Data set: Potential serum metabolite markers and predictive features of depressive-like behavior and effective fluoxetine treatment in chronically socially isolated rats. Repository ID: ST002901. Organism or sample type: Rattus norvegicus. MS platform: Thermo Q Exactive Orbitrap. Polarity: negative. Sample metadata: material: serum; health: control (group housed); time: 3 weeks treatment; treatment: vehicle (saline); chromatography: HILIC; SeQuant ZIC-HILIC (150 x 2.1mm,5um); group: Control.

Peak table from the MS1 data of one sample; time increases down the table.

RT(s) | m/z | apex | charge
701 | 113.0018 | 9.3e4 | -
701 | 646.8569 | 5.7e4 | -
701 | 144.0465 | 5.0e4 | -
704 | 718.4002 | 5.0e5 | -
704 | 428.9610 | 2.9e5 | -
704 | 102.0572 | 1.7e5 | -
704 | 442.8937 | 1.0e5 | -
707 | 455.1020 | 1.9e5 | -
707 | 112.9539 | 1.6e5 | -
707 | 306.9190 | 1.3e5 | -
707 | 238.9318 | 1.2e5 | -
707 | 523.0885 | 9.6e4 | -
707 | 116.0730 | 9.5e4 | -
707 | 714.8433 | 6.4e4 | -
707 | 163.0259 | 5.2e4 | -
711 | 394.8902 | 1.3e5 | -
714 | 180.0603 | 1.0e5 | -
717 | 189.0888 | 3.2e5 | -
717 | 113.0258 | 2.3e5 | -
717 | 125.0192 | 2.1e5 | -
717 | 209.0672 | 7.1e4 | -
717 | 130.0521 | 4.4e4 | -
717 | 138.0208 | 4.1e4 | -
717 | 219.0150 | 4.0e4 | -
720 | 230.0396 | 2.0e5 | -
720 | 214.0472 | 1.8e5 | -
720 | 109.0420 | 1.8e5 | -
720 | 325.0628 | 1.7e5 | -
720 | 130.0885 | 7.7e4 | -
720 | 178.0517 | 7.2e4 | -
720 | 73.0296 | 5.1e4 | -
720 | 98.0257 | 4.6e4 | -
720 | 85.0299 | 3.5e4 | -
720 | 302.1359 | 3.5e4 | -
724 | 232.0263 | 5.1e5 | -
724 | 387.1143 | 3.4e5 | -
724 | 66.0097 | 8.5e4 | -
724 | 72.9932 | 6.8e4 | -
724 | 263.0382 | 5.8e4 | -
727 | 75.0090 | 4.7e5 | -
727 | 261.0224 | 7.1e4 | -
730 | 272.0863 | 2.4e5 | -
730 | 71.0139 | 2.2e5 | 1
730 | 86.0002 | 2.0e5 | -
730 | 267.0208 | 1.2e5 | -
730 | 307.9977 | 9.8e4 | -
730 | 299.0970 | 7.5e4 | -
730 | 89.0026 | 7.5e4 | -
730 | 95.0258 | 5.8e4 | -
730 | 141.0205 | 2.3e4 | -
730 | 89.0426 | 1.8e4 | -
730 | 83.0144 | 1.2e4 | -
734 | 145.0994 | 4.2e5 | -
734 | 284.0986 | 3.4e5 | -
734 | 240.0105 | 3.1e5 | -
734 | 129.0570 | 2.9e5 | -
734 | 89.0221 | 2.7e5 | -
734 | 106.0407 | 2.5e5 | -
734 | 235.0672 | 2.5e5 | -
734 | 176.0306 | 1.8e5 | -
734 | 173.0268 | 1.8e5 | -
734 | 326.0581 | 1.8e5 | -
734 | 104.0394 | 1.5e5 | -
734 | 199.9699 | 1.1e5 | -
734 | 161.9949 | 9.4e4 | -
734 | 216.0242 | 6.5e4 | -
734 | 203.9605 | 6.2e4 | -
734 | 171.0784 | 5.3e4 | -
734 | 111.0214 | 4.5e4 | -
734 | 116.0366 | 3.7e4 | -
734 | 191.0568 | 2.6e4 | -
734 | 201.0886 | 2.3e4 | -
734 | 102.0207 | 2.2e4 | -
734 | 217.0833 | 2.1e4 | -
734 | 172.0989 | 1.6e4 | -
734 | 147.0503 | 1.5e4 | -
734 | 139.0048 | 1.5e4 | -
734 | 114.9354 | 1.2e4 | -
737 | 189.0137 | 3.3e5 | -
737 | 216.0493 | 2.7e5 | 1
737 | 262.0541 | 7.4e4 | -
737 | 138.0319 | 4.1e4 | -
737 | 250.0934 | 3.9e4 | -
737 | 135.9721 | 3.6e4 | -
737 | 176.0208 | 2.4e4 | -
737 | 308.0986 | 2.3e4 | -
737 | 117.9300 | 1.9e4 | -
737 | 284.0362 | 1.8e4 | -
740 | 61.9881 | 2.3e5 | -
740 | 247.0936 | 1.2e5 | -
740 | 200.0183 | 9.2e4 | -
740 | 88.0411 | 6.9e4 | -
740 | 221.9999 | 6.8e4 | -
740 | 219.0989 | 4.5e4 | -
740 | 172.9586 | 4.4e4 | -
740 | 115.0050 | 3.8e4 | -
740 | 205.0285 | 3.1e4 | -
740 | 227.0106 | 2.9e4 | -
740 | 540.3303 | 2.5e4 | -
740 | 164.0728 | 2.4e4 | -
